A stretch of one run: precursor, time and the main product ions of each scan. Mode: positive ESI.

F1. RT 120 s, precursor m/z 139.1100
MZ = [119.017]
h = [100]

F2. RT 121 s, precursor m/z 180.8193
MZ = [109.021, 111.105, 121.146, 139.103, 145.080, 151.022, 152.896, 160.914, 161.865, 162.904, 163.075]
h = [9, 24, 10, 26, 3, 14, 12, 13, 8, 95, 100]

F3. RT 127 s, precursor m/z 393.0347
MZ = [112.968, 149.025, 150.027, 166.969, 195.168, 199.095, 226.174, 228.041, 245.147, 250.176, 251.039, 251.203, 259.867, 267.081, 268.157, 269.152, 278.810, 279.073, 289.866, 321.045, 323.194, 334.207, 335.241, 347.811, 352.255, 361.297, 366.364, 370.816, 373.246, 373.987, 375.115, 375.351, 375.865, 376.314, 377.329, 377.961]
h = [10, 52, 15, 17, 9, 13, 10, 10, 10, 9, 35, 11, 9, 19, 100, 41, 31, 21, 9, 9, 9, 11, 12, 11, 14, 10, 11, 10, 10, 15, 18, 16, 8, 57, 36, 9]

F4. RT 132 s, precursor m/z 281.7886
MZ = [109.133, 111.153, 120.060, 123.127, 135.162, 137.080, 142.127, 144.991, 147.171, 148.061, 149.124, 153.065, 154.039, 163.168, 165.109, 170.212, 175.116, 180.050, 181.092, 181.986, 182.151, 183.124, 185.038, 195.159, 207.070, 226.194, 230.011, 236.099, 236.989, 245.078, 247.250, 249.159, 252.114, 262.100, 263.157, 265.210]
h = [2, 4, 3, 4, 3, 4, 2, 2, 2, 3, 7, 12, 2, 3, 4, 3, 2, 100, 12, 6, 3, 3, 2, 2, 5, 4, 2, 3, 2, 4, 36, 5, 3, 7, 14, 32]

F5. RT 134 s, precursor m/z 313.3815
MZ = [109.133, 144.928, 149.057, 151.139, 153.116, 161.022, 162.022, 166.972, 167.142, 170.834, 172.147, 191.147, 196.084, 202.990, 220.241, 233.084, 238.960, 252.216, 257.115, 258.959, 266.022, 267.175, 269.210, 278.056, 285.170, 286.898, 289.703, 291.022, 294.058, 294.835, 295.128, 295.904, 296.322, 297.178, 297.742, 310.060]
h = [95, 22, 46, 52, 23, 19, 29, 20, 27, 35, 30, 31, 35, 21, 36, 24, 41, 19, 20, 31, 32, 40, 37, 24, 36, 19, 20, 30, 100, 30, 51, 51, 76, 92, 37, 22]

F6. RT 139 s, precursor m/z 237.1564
MZ = [102.109, 107.988, 118.055, 149.131, 149.990, 152.063, 164.045, 176.005, 177.040, 177.995, 192.110, 193.023, 194.998, 217.005, 217.189, 219.105]
h = [2, 5, 100, 1, 6, 1, 1, 2, 10, 3, 1, 1, 18, 4, 1, 6]

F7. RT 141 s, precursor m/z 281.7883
MZ = [111.137, 121.165, 135.160, 147.116, 149.068, 150.023, 151.103, 153.048, 153.997, 163.150, 164.128, 165.084, 177.171, 180.061, 181.134, 182.071, 183.037, 191.196, 198.153, 203.074, 206.038, 207.076, 219.115, 225.976, 236.945, 245.139, 246.165, 247.224, 248.046, 249.088, 252.177, 262.165, 263.089, 264.016, 265.195, 277.992]
h = [2, 3, 3, 2, 6, 4, 3, 5, 2, 4, 3, 2, 3, 100, 8, 11, 2, 3, 3, 3, 3, 3, 2, 2, 3, 9, 2, 28, 4, 2, 5, 2, 13, 3, 21, 2]

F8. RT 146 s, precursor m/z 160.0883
MZ = [107.978, 115.050, 124.022, 124.926, 135.895, 137.928, 141.970]
h = [3, 9, 2, 2, 2, 5, 100]

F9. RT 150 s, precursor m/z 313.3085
MZ = [109.113, 117.150, 123.120, 125.110, 129.023, 137.178, 140.053, 149.053, 183.082, 220.147, 223.959, 225.272, 233.132, 239.060, 239.260, 240.081, 243.272, 244.022, 250.213, 251.178, 253.234, 254.208, 257.288, 267.211, 268.241, 278.975, 279.212, 285.752, 293.051, 294.004, 294.838, 295.161, 296.026, 296.354, 297.253, 311.223]
h = [100, 56, 41, 44, 21, 42, 22, 20, 21, 23, 35, 23, 20, 47, 23, 28, 26, 29, 21, 23, 19, 59, 36, 25, 35, 23, 39, 21, 34, 33, 32, 35, 32, 89, 53, 24]

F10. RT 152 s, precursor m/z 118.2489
MZ = [100.025, 105.991]
h = [48, 100]

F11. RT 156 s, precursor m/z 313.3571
MZ = [109.091, 123.065, 144.897, 149.053, 165.173, 166.115, 167.086, 168.116, 199.053, 209.147, 219.174, 226.034, 233.807, 234.028, 235.241, 237.211, 239.053, 244.303, 251.178, 253.040, 253.912, 257.021, 257.310, 266.046, 267.190, 269.834, 271.179, 272.115, 277.078, 286.149, 291.804, 295.091, 295.302, 296.155, 297.050, 297.235]
h = [30, 68, 28, 25, 26, 21, 19, 17, 23, 18, 68, 17, 24, 24, 21, 48, 19, 17, 15, 33, 21, 23, 36, 41, 57, 26, 26, 22, 26, 17, 21, 65, 33, 60, 100, 21]

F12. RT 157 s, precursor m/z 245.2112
MZ = [120.147, 121.126, 131.011, 132.022, 134.946, 143.115, 143.865, 152.897, 158.084, 159.060, 161.146, 163.064, 164.085, 164.991, 167.999, 172.960, 175.052, 182.116, 184.013, 185.016, 186.866, 189.057, 195.115, 197.835, 199.110, 200.109, 216.056, 217.016, 217.186, 222.084, 223.272, 225.157, 226.042, 227.118, 228.240, 242.934]
h = [100, 29, 36, 19, 16, 10, 17, 22, 13, 45, 10, 43, 35, 8, 13, 8, 9, 23, 13, 24, 32, 22, 11, 20, 17, 19, 20, 30, 9, 9, 29, 63, 15, 52, 11, 23]

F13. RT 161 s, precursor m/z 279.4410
MZ = [123.043, 147.074, 148.072, 149.055, 149.980, 153.058, 163.012, 180.084, 182.044, 212.950, 230.065, 238.133, 243.159, 245.193, 252.269, 260.004, 261.086]
h = [1, 100, 12, 2, 1, 2, 1, 18, 3, 1, 2, 1, 2, 1, 1, 3, 2]

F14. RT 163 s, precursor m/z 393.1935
MZ = [149.031, 166.988, 171.077, 183.084, 195.044, 199.064, 209.091, 211.146, 241.073, 251.152, 259.115, 260.757, 267.107, 267.267, 268.131, 269.101, 279.038, 279.788, 280.001, 281.182, 291.219, 309.247, 334.102, 335.134, 349.860, 352.188, 367.179, 370.868, 373.112, 374.281, 374.768, 375.241, 376.330, 377.167, 377.394, 379.342]
h = [51, 20, 13, 9, 15, 10, 14, 14, 13, 40, 8, 13, 33, 8, 100, 23, 24, 14, 10, 12, 10, 12, 25, 17, 9, 9, 8, 13, 20, 12, 11, 31, 69, 48, 23, 18]

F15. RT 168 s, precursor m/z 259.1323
MZ = [103.091, 105.123, 114.139, 117.081, 129.084, 131.116, 135.123, 174.048, 185.018, 186.983, 191.022, 200.241, 203.084, 207.082, 210.995, 212.022, 213.147, 213.866, 215.178, 216.897, 221.053, 223.052, 226.964, 228.899, 229.242, 230.256, 235.812, 237.115, 239.154, 239.788, 240.188, 241.041, 241.936, 242.132, 257.091]
h = [28, 13, 11, 20, 25, 22, 47, 100, 33, 35, 8, 35, 26, 10, 16, 9, 30, 32, 46, 15, 15, 28, 34, 15, 18, 38, 30, 14, 91, 23, 41, 61, 29, 8, 7]

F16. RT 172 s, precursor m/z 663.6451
MZ = [441.275, 460.959, 470.835, 495.256, 496.240, 541.893, 550.586, 551.307, 552.001, 552.264, 552.503, 553.246, 556.149, 574.792, 592.897, 599.675, 601.893, 603.981, 604.896, 607.300, 607.677, 608.279, 615.801, 616.817, 616.984, 617.521, 617.979, 618.663, 625.138, 625.846, 626.137, 628.812, 637.933, 643.671, 645.525, 646.859]
h = [3, 3, 4, 27, 20, 6, 4, 71, 7, 27, 5, 8, 5, 3, 4, 4, 7, 4, 4, 100, 11, 27, 11, 9, 4, 6, 4, 7, 4, 3, 3, 5, 3, 4, 6, 5]

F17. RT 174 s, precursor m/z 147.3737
MZ = [128.986, 131.085]
h = [9, 100]

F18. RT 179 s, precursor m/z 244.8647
MZ = [115.084, 119.147, 126.022, 131.021, 135.077, 142.990, 145.114, 147.137, 156.991, 159.041, 171.135, 172.178, 181.161, 186.914, 187.216, 195.054, 199.027, 199.867, 201.243, 201.975, 203.896, 215.051, 215.948, 217.182, 223.897, 224.882, 225.129, 226.018, 227.104, 228.053, 229.216]
h = [27, 16, 28, 15, 100, 18, 33, 61, 31, 56, 27, 28, 43, 23, 12, 22, 84, 23, 33, 31, 25, 42, 45, 41, 17, 32, 18, 24, 84, 21, 42]

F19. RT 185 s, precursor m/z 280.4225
MZ = [120.016, 121.111, 123.053, 136.089, 147.098, 148.046, 148.992, 150.109, 151.071, 153.017, 161.070, 162.071, 163.093, 167.047, 168.037, 179.162, 180.059, 181.161, 182.072, 187.008, 188.030, 203.028, 208.075, 224.998, 232.081, 233.053, 234.905, 243.117, 245.080, 252.006, 252.205, 261.073, 261.268, 263.086, 266.741, 278.737]
h = [2, 4, 4, 2, 10, 9, 5, 3, 2, 18, 2, 2, 6, 3, 3, 3, 100, 9, 13, 4, 3, 2, 2, 2, 2, 2, 4, 6, 11, 4, 3, 2, 3, 13, 2, 2]

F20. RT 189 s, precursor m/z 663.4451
MZ = [416.898, 489.020, 495.211, 495.401, 496.286, 528.336, 551.245, 551.684, 552.272, 553.375, 556.230, 577.928, 591.130, 600.052, 602.660, 607.293, 607.607, 608.171, 608.383, 611.701, 615.722, 616.205, 617.086, 617.525, 617.784, 619.001, 619.491, 620.664, 626.719, 626.983, 634.652, 635.995, 636.991, 643.850, 644.455, 644.864]
h = [3, 3, 36, 7, 18, 4, 91, 5, 31, 3, 4, 3, 5, 7, 5, 100, 4, 17, 17, 4, 3, 7, 4, 6, 5, 3, 3, 4, 3, 3, 7, 3, 3, 4, 5, 9]

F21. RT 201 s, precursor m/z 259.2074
MZ = [104.051, 111.053, 117.053, 129.053, 132.053, 134.115, 147.169, 151.115, 159.008, 162.053, 170.084, 173.148, 174.014, 176.127, 179.054, 188.049, 188.991, 214.964, 215.900, 219.240, 222.147, 226.053, 229.113, 230.209, 230.960, 231.996, 235.738, 237.865, 238.836, 239.098, 239.272, 240.066, 240.742, 241.092, 242.147, 257.022]
h = [7, 8, 7, 7, 8, 12, 10, 14, 16, 16, 11, 7, 100, 18, 15, 11, 7, 13, 9, 7, 9, 11, 25, 12, 8, 23, 12, 22, 13, 41, 8, 22, 11, 52, 11, 8]

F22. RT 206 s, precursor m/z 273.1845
MZ = [130.960, 139.949, 141.147, 143.070, 144.059, 155.134, 175.146, 186.111, 187.229, 193.084, 195.088, 196.022, 209.075, 211.020, 212.036, 215.010, 215.183, 223.025, 224.806, 225.049, 226.056, 229.017, 231.209, 232.085, 237.105, 239.014, 241.959, 243.023, 245.006, 253.171, 254.145, 255.105, 255.784, 256.098, 256.877, 257.076]
h = [2, 5, 5, 4, 38, 2, 2, 2, 2, 2, 12, 2, 3, 7, 2, 3, 2, 5, 2, 9, 7, 4, 2, 2, 30, 7, 3, 2, 4, 12, 10, 100, 2, 22, 3, 2]

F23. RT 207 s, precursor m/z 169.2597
MZ = [107.085, 126.043, 149.140, 149.928, 151.144, 153.959]
h = [24, 3, 18, 72, 100, 53]

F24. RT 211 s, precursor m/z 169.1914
MZ = [111.147, 121.147, 125.022, 126.020, 140.178, 148.961, 151.084, 157.958]
h = [83, 23, 59, 35, 90, 93, 100, 26]

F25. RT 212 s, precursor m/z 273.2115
MZ = [122.022, 131.959, 143.064, 144.109, 145.029, 159.178, 163.055, 166.021, 168.178, 172.897, 181.084, 185.114, 188.964, 195.019, 197.206, 198.147, 198.959, 201.022, 208.939, 210.772, 211.116, 212.272, 218.165, 226.020, 227.119, 228.102, 237.086, 239.053, 243.104, 244.090, 253.055, 253.965, 254.161, 255.115, 256.069, 259.022]
h = [6, 8, 18, 100, 12, 9, 11, 7, 8, 7, 25, 7, 10, 11, 13, 9, 9, 6, 19, 11, 17, 7, 16, 34, 6, 16, 8, 10, 24, 18, 52, 7, 14, 79, 42, 12]

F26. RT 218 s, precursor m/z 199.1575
MZ = [100.066, 107.082, 129.053, 130.047, 133.084, 150.960, 153.002, 155.897, 157.010, 158.968, 165.084, 167.018, 167.213, 178.868, 179.087, 180.116, 181.058, 182.932, 183.153, 183.991, 186.893]
h = [100, 6, 17, 4, 18, 4, 60, 22, 61, 53, 13, 4, 14, 10, 30, 41, 74, 37, 43, 4, 5]

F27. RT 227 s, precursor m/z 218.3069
MZ = [103.058, 111.139, 141.084, 150.072, 157.980, 162.025, 171.116, 172.022, 176.084, 194.865, 199.076, 199.917, 200.120, 201.209]
h = [2, 2, 1, 100, 13, 41, 4, 2, 6, 2, 4, 4, 2, 3]

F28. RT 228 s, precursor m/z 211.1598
MZ = [108.022, 114.083, 121.146, 127.083, 133.065, 138.159, 150.042, 151.008, 153.108, 155.066, 161.084, 163.084, 166.057, 167.091, 173.115, 175.158, 181.085, 183.143, 191.049, 191.807, 191.992, 193.040, 194.148]
h = [37, 5, 11, 10, 31, 60, 29, 17, 34, 30, 7, 9, 52, 29, 12, 19, 14, 100, 55, 11, 30, 39, 16]

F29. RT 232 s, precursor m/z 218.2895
MZ = [129.053, 143.997, 150.130, 154.995, 157.972, 159.022, 160.116, 162.062, 163.173, 170.114, 170.991, 172.147, 173.037, 174.081, 183.084, 185.081, 193.865, 196.896, 198.025, 198.248, 198.913, 201.000, 206.148]
h = [20, 21, 100, 5, 56, 21, 6, 98, 11, 20, 20, 23, 40, 36, 8, 16, 16, 8, 28, 16, 22, 13, 8]

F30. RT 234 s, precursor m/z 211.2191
MZ = [103.084, 107.137, 109.057, 133.098, 138.037, 141.115, 150.121, 150.991, 153.147, 153.991, 154.897, 163.037, 173.147, 174.115, 179.113, 181.108, 182.983, 183.166, 191.024, 191.998, 192.124, 193.117, 194.010, 194.150, 207.896]
h = [17, 24, 31, 39, 9, 8, 60, 10, 15, 15, 11, 55, 11, 9, 23, 100, 46, 42, 48, 55, 7, 77, 26, 8, 8]

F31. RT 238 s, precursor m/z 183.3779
MZ = [107.019, 113.012, 133.017, 135.114, 137.053, 139.129, 140.076, 141.998, 147.113, 149.116, 153.147, 157.114, 159.905, 163.105, 164.114, 165.109, 167.054, 172.806]
h = [19, 8, 7, 4, 16, 100, 16, 37, 15, 20, 25, 4, 41, 63, 48, 76, 20, 23]

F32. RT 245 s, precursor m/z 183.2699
MZ = [109.032, 115.114, 121.084, 122.052, 131.890, 135.083, 137.079, 139.079, 140.023, 140.959, 141.995, 147.053, 152.991, 158.864, 159.959, 163.066, 163.852, 164.084, 165.001, 166.084]
h = [9, 3, 11, 7, 7, 4, 4, 100, 17, 8, 12, 6, 5, 4, 12, 37, 5, 10, 54, 17]

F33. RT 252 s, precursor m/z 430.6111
MZ = [143.076, 157.130, 165.099, 169.052, 181.176, 192.105, 193.148, 194.116, 195.104, 207.083, 209.140, 219.031, 221.108, 233.088, 234.124, 235.223, 236.150, 249.133, 251.096, 267.151, 268.078, 353.804, 368.328, 371.119, 383.168, 384.166, 385.153, 394.193, 398.280, 399.353, 400.339, 410.205, 411.238, 412.266, 413.290, 415.207]
h = [13, 9, 9, 10, 14, 12, 11, 9, 9, 24, 12, 17, 9, 12, 80, 26, 11, 13, 11, 85, 8, 8, 12, 8, 8, 8, 10, 14, 100, 17, 13, 8, 9, 69, 10, 18]

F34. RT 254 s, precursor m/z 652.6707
MZ = [197.028, 227.060, 244.064, 245.086, 311.054, 381.192, 382.302, 409.187, 410.187, 423.272, 440.202, 441.168, 442.216, 491.178, 506.275, 542.834, 548.869, 552.730, 587.147, 588.649, 592.251, 592.741, 604.762, 606.646, 612.212, 613.840, 614.931, 619.050, 619.607, 632.652, 633.555, 633.869, 634.840, 635.808]
h = [3, 3, 77, 9, 3, 4, 1, 9, 3, 1, 100, 21, 2, 1, 3, 1, 1, 1, 1, 1, 2, 1, 1, 1, 1, 1, 1, 1, 2, 2, 1, 2, 2, 2]

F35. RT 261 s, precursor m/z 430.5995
MZ = [219.047, 233.042, 267.137, 307.058, 310.090, 332.020, 336.107, 338.103, 341.886, 343.147, 369.227, 369.934, 371.947, 374.145, 383.109, 383.978, 384.251, 384.750, 384.967, 388.137, 394.355, 395.061, 398.271, 399.096, 402.290, 403.167, 409.804, 411.086, 411.228, 412.193, 412.412, 413.107, 413.340, 413.838, 415.187, 417.210]
h = [11, 20, 23, 12, 26, 14, 11, 16, 13, 11, 22, 14, 11, 17, 11, 16, 12, 12, 14, 17, 16, 15, 24, 14, 17, 11, 19, 29, 18, 64, 20, 32, 13, 14, 100, 15]

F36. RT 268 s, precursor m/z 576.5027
MZ = [178.139, 183.196, 184.194, 211.122, 212.049, 223.138, 224.110, 251.114, 252.153, 319.175, 324.165, 326.171, 327.153, 330.126, 348.213, 349.113, 392.279, 414.328, 415.326, 433.270, 434.220, 439.261, 440.246, 457.241, 461.238, 462.229, 463.260, 480.301, 501.379, 511.774, 529.078, 530.720, 531.234, 557.816, 558.257, 559.024]
h = [6, 20, 2, 47, 2, 10, 2, 52, 7, 2, 4, 100, 15, 2, 2, 1, 5, 12, 1, 4, 2, 15, 4, 2, 97, 29, 4, 2, 2, 2, 1, 3, 2, 2, 5, 2]

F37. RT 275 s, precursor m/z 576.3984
MZ = [183.138, 211.073, 212.005, 223.131, 251.145, 324.122, 326.164, 327.145, 398.847, 410.093, 414.317, 415.282, 433.237, 434.277, 439.268, 461.267, 462.254, 492.963, 501.275, 501.915, 503.286, 515.597, 516.143, 521.553, 530.029, 531.180, 539.651, 539.863, 546.794, 557.020, 557.621, 558.098, 560.609, 560.907, 564.742, 569.523]
h = [19, 24, 7, 7, 61, 5, 100, 13, 4, 5, 28, 10, 5, 4, 8, 78, 12, 4, 6, 5, 4, 5, 4, 3, 9, 11, 5, 3, 3, 6, 3, 6, 6, 3, 5, 4]

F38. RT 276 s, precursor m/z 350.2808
MZ = [167.165, 211.011, 221.931, 229.075, 230.095, 237.040, 238.023, 240.990, 245.122, 246.070, 247.108, 262.868, 272.072, 272.991, 289.052, 290.011, 302.125, 304.039, 304.944, 307.054, 308.131, 313.013, 314.190, 315.147, 321.243, 322.179, 330.142, 331.014, 331.214, 331.949, 332.197, 333.082, 333.349, 334.114, 339.866, 342.990]
h = [1, 2, 1, 100, 10, 2, 3, 1, 1, 2, 1, 2, 43, 4, 3, 1, 2, 2, 1, 1, 1, 1, 1, 1, 2, 2, 2, 5, 3, 1, 3, 8, 3, 2, 2, 2]

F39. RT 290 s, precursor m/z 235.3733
MZ = [101.111, 105.137, 107.109, 118.019, 121.084, 123.053, 131.172, 133.097, 135.143, 147.102, 152.960, 157.148, 157.995, 159.038, 161.151, 163.134, 165.141, 167.107, 171.098, 173.103, 175.112, 177.113, 187.084, 188.086, 189.134, 189.860, 191.028, 193.050, 197.022, 199.024, 205.078, 211.960, 215.111, 216.042, 217.099, 219.053]
h = [6, 6, 8, 6, 3, 2, 6, 8, 5, 12, 3, 4, 3, 9, 10, 6, 8, 3, 6, 10, 10, 100, 3, 3, 10, 5, 86, 5, 3, 7, 10, 3, 20, 22, 42, 4]

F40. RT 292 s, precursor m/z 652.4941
MZ = [243.119, 244.131, 265.064, 397.247, 409.112, 410.013, 411.084, 440.179, 529.171, 530.524, 530.997, 531.574, 531.972, 540.005, 541.010, 562.944, 568.137, 570.993, 579.267, 580.214, 581.237, 604.728, 606.711, 612.466, 612.804, 613.245, 613.732, 617.880, 622.477, 622.732, 628.778, 633.939, 634.874, 635.259, 635.828, 636.273]
h = [28, 27, 10, 13, 29, 22, 21, 15, 10, 100, 75, 16, 23, 12, 16, 11, 13, 12, 28, 13, 34, 10, 22, 10, 12, 16, 11, 11, 10, 10, 10, 65, 12, 68, 10, 21]

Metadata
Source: Fungi
Mass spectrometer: amaZon X
Preparation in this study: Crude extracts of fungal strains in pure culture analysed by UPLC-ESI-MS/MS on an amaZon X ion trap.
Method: UPLC-ESI-MS/MS, amaZon X
Material: crude extract of pure fungal culture
Setting: root endosphere isolate
Title: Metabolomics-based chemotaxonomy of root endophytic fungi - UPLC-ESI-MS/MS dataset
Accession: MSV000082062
